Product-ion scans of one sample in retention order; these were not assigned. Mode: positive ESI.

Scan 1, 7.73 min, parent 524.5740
(165.1439,1);(240.2553,1);(254.2737,1);(268.2869,32);(269.2916,7);(272.2846,4);(273.2825,1);(282.3022,1);(283.2510,1);(284.3248,1);(296.3199,29);(297.3227,9);(298.3313,1);(300.3181,3);(352.3813,1);(505.5488,1);(506.5594,12);(507.5685,3);(522.4221,1);(522.5560,5);(522.5920,4);(524.5739,100)

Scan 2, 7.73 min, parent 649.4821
(95.0553,2);(193.1004,2);(204.0932,6);(235.0771,2);(237.0938,2);(260.2260,3);(261.2042,2);(278.2336,3);(395.2490,2);(439.1953,2);(468.3530,14);(469.3576,7);(495.2618,11);(496.2714,2);(551.3278,6);(607.3862,2);(608.3966,2);(617.4523,3);(634.5763,7);(646.5037,4);(647.4710,13);(649.4803,100)

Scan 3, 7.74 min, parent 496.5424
(123.0915,2);(135.0553,2);(240.2542,23);(241.2558,4);(244.2501,4);(268.2873,39);(269.2907,7);(270.3023,3);(272.2825,4);(283.2530,1);(296.3207,24);(297.3262,4);(463.3531,4);(478.5313,13);(479.5348,5);(493.4631,2);(494.3943,2);(494.4522,2);(494.5633,73);(496.5417,100)

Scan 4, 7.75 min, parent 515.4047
(256.2514,3);(257.2540,2);(283.2516,4);(473.3746,1);(481.3622,1);(483.3778,61);(484.3814,22);(485.3856,3);(512.5026,3);(512.5275,2);(513.3937,2);(513.5104,2);(515.4045,100)

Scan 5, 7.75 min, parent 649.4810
(147.0186,1);(193.1009,2);(204.0943,6);(211.0771,2);(222.1081,1);(260.2263,3);(278.2361,3);(296.2430,2);(439.2007,3);(468.3524,14);(469.3560,4);(470.3585,1);(495.2638,11);(496.2653,4);(551.3243,8);(607.3874,4);(617.4556,4);(631.4679,1);(634.5756,3);(646.4953,3);(647.4711,9);(649.4807,100)

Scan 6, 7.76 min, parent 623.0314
(289.9319,5);(331.9445,7);(351.9517,6);(353.9498,4);(393.9654,20);(413.9697,13);(415.9655,10);(455.9839,16);(457.9802,5);(475.9896,19);(477.9849,28);(495.2595,6);(540.0029,89);(541.0049,7);(551.3243,4);(558.0147,30);(620.7054,17);(621.4476,5);(623.0310,100)

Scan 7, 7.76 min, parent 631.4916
(313.2636,3);(319.2141,14);(320.2171,2);(321.2271,4);(375.2417,5);(628.4951,4);(629.3737,76);(629.5076,10);(631.4907,100)

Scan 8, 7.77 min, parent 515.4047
(256.2501,3);(283.2513,2);(483.3768,59);(484.3804,21);(485.3842,3);(512.5016,2);(515.4040,100)

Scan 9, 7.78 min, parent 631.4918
(313.2657,4);(319.2140,14);(320.2169,4);(375.2435,3);(628.4981,2);(629.3726,78);(629.5132,9);(631.4908,100)

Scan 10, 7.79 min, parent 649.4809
(204.0950,7);(211.0788,6);(235.0798,3);(237.0938,2);(383.1358,2);(439.1982,6);(468.3530,14);(469.3562,4);(495.2626,24);(496.2664,5);(551.3268,17);(552.3351,4);(607.3929,9);(608.4040,6);(617.4535,8);(618.4554,3);(619.4622,2);(634.5811,4);(646.5427,2);(647.4692,14);(647.5187,9);(649.4802,100)

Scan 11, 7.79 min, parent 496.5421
(240.2539,23);(241.2570,4);(254.2700,2);(268.2867,38);(269.2897,9);(270.3016,3);(272.2803,3);(296.3207,23);(297.3250,4);(300.3124,2);(451.4015,2);(463.3496,3);(464.3544,2);(478.5276,10);(479.5341,3);(493.4643,2);(494.3914,3);(494.4856,2);(494.5623,83);(496.5418,100)

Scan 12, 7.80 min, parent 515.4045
(256.2496,1);(283.2510,2);(483.3773,67);(484.3804,24);(485.3854,4);(512.5001,1);(515.4042,100)

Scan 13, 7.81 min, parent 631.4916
(95.0579,1);(313.2628,3);(319.2132,16);(320.2162,5);(321.2286,2);(352.3834,1);(375.2419,6);(376.2449,2);(418.2459,1);(474.3109,4);(475.3115,1);(530.3707,2);(531.3738,2);(586.4330,2);(587.4440,1);(628.5032,1);(629.3736,42);(629.5064,8);(631.4907,100)

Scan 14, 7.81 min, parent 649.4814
(204.0937,6);(211.0762,11);(235.0819,2);(278.2323,2);(439.1992,4);(468.3530,20);(469.3574,5);(495.2622,13);(496.2662,4);(551.3265,9);(552.3293,2);(607.3921,6);(608.4161,16);(609.4219,9);(610.4231,3);(617.4554,13);(618.4583,9);(634.5748,3);(646.4974,4);(647.4745,10);(647.5630,4);(649.4809,100)

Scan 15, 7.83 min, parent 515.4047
(256.2509,4);(283.2503,3);(483.3771,64);(484.3806,22);(485.3849,3);(512.5036,3);(513.3906,1);(513.4234,2);(513.5088,2);(515.4044,100)

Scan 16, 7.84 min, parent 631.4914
(313.2608,5);(314.2697,1);(319.2155,18);(320.2181,5);(321.2270,2);(351.2779,1);(375.2420,7);(376.2503,1);(377.2540,1);(418.2430,1);(474.3074,5);(475.3115,2);(530.3740,6);(531.3804,2);(586.4371,4);(587.4456,1);(628.5107,1);(629.3723,38);(629.5089,7);(631.4907,100)

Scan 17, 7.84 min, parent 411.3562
(83.0540,6);(95.0565,8);(109.0734,7);(135.0910,10);(137.1095,7);(147.0952,7);(149.0725,8);(149.1091,5);(156.1516,13);(157.0785,7);(161.0750,10);(163.0895,7);(163.1264,11);(175.0910,13);(212.2198,28);(240.2532,34);(268.2864,7);(275.2613,10);(296.3209,19);(368.3795,6);(394.4322,10);(411.3564,100)

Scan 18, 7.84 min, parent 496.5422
(95.0577,2);(212.2198,2);(240.2540,19);(241.2570,6);(242.2661,2);(244.2483,3);(268.2860,40);(269.2905,8);(270.3014,2);(272.2833,5);(296.3196,18);(297.3204,4);(300.3160,2);(324.3490,4);(478.5313,10);(479.5348,4);(494.5624,89);(496.5424,100)

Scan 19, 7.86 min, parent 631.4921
(221.1007,1);(313.2618,3);(314.2670,2);(319.2138,23);(320.2180,4);(321.2234,1);(351.2749,3);(375.2417,8);(376.2474,1);(377.2580,1);(418.2444,2);(474.3098,12);(475.3120,3);(530.3730,8);(531.3745,3);(586.4346,8);(587.4407,2);(628.5051,3);(628.5638,1);(629.3740,8);(629.5073,10);(631.4895,100)

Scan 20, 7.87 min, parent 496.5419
(95.0578,2);(123.0894,3);(240.2537,21);(241.2558,4);(242.2651,2);(254.2702,3);(268.2866,34);(269.2898,7);(272.2805,4);(296.3201,23);(297.3235,4);(300.3152,2);(451.3957,3);(478.5299,12);(479.5316,4);(493.4525,3);(494.4714,3);(494.5626,85);(496.5417,100)

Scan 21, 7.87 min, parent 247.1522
(83.0300,3);(107.0317,14);(124.0618,100);(125.0650,7);(148.0642,21);(149.0578,4);(165.0951,7)

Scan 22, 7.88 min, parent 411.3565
(95.0558,10);(107.0574,14);(109.0750,9);(123.0920,10);(133.0775,11);(135.0923,10);(147.0944,13);(156.1540,27);(159.0946,11);(161.0744,17);(171.0970,11);(175.0925,18);(177.1443,11);(212.2196,37);(240.2540,34);(241.2530,9);(275.2613,10);(296.3204,35);(340.3484,30);(341.3539,9);(394.4334,16);(411.3569,100)

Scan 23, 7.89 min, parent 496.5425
(240.2532,21);(241.2565,4);(244.2520,2);(268.2871,33);(269.2909,7);(270.3027,2);(272.2831,4);(282.3015,2);(296.3197,18);(297.3221,5);(352.3878,2);(478.5306,9);(479.5312,5);(493.4662,2);(494.4595,2);(494.5627,84);(496.5417,100)

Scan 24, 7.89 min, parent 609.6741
(251.1110,2);(296.3199,51);(297.3221,9);(300.3142,5);(313.2695,2);(324.3535,3);(352.3855,37);(353.3881,9);(356.3803,4);(411.3564,3);(590.6596,19);(591.6612,6);(606.4207,2);(606.4712,5);(606.5143,5);(606.6520,4);(607.2579,3);(607.3068,2);(607.4362,6);(607.4918,8);(607.6611,3);(609.6740,100)

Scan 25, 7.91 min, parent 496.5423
(240.2529,20);(241.2581,5);(242.2650,2);(244.2469,3);(268.2857,35);(269.2919,8);(272.2830,3);(296.3194,17);(297.3261,3);(478.5345,10);(479.5346,4);(493.4669,2);(494.5622,100);(496.5412,91)

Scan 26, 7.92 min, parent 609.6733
(195.0793,2);(282.3042,2);(296.3202,48);(297.3229,11);(300.3165,4);(301.3211,2);(317.2000,2);(352.3864,49);(353.3900,10);(356.3802,2);(590.6585,13);(591.2593,2);(591.6622,5);(592.6577,2);(606.4077,2);(606.4476,2);(606.5104,7);(606.6524,4);(607.2563,3);(607.4728,6);(607.5068,8);(609.6734,100)

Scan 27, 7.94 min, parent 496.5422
(240.2539,23);(241.2587,5);(242.2697,3);(244.2480,2);(268.2873,34);(269.2906,9);(270.3004,2);(272.2830,5);(296.3209,15);(297.3247,4);(478.5333,8);(479.5366,4);(494.4752,4);(494.5626,100);(496.5423,94)

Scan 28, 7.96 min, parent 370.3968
(352.3849,18);(353.3896,4);(368.3808,100);(370.3963,84)

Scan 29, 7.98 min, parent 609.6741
(195.0840,2);(282.3033,4);(293.1968,2);(296.3203,56);(297.3242,14);(300.3157,4);(317.1997,4);(338.3691,4);(352.3848,47);(353.3900,13);(356.3804,5);(411.3552,2);(590.6607,16);(591.6584,5);(592.6585,2);(606.4130,2);(606.5117,6);(606.6686,5);(607.2908,3);(607.4755,10);(607.5128,7);(609.6740,100)

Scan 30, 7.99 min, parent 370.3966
(352.3847,12);(353.3877,3);(368.3807,100);(370.3961,58)

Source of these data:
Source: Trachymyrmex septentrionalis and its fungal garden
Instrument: impact HD
This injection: chamber: bottom; latitude and longitude as deposited: 34.92 N, 79.35 W; material: fungus garden; extract: dichloromethane:methanol 2:1
Study: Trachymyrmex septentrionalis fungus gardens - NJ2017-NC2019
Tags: Trachymyrmex septentrionalis, Fungus garden, Fungus-growing ants
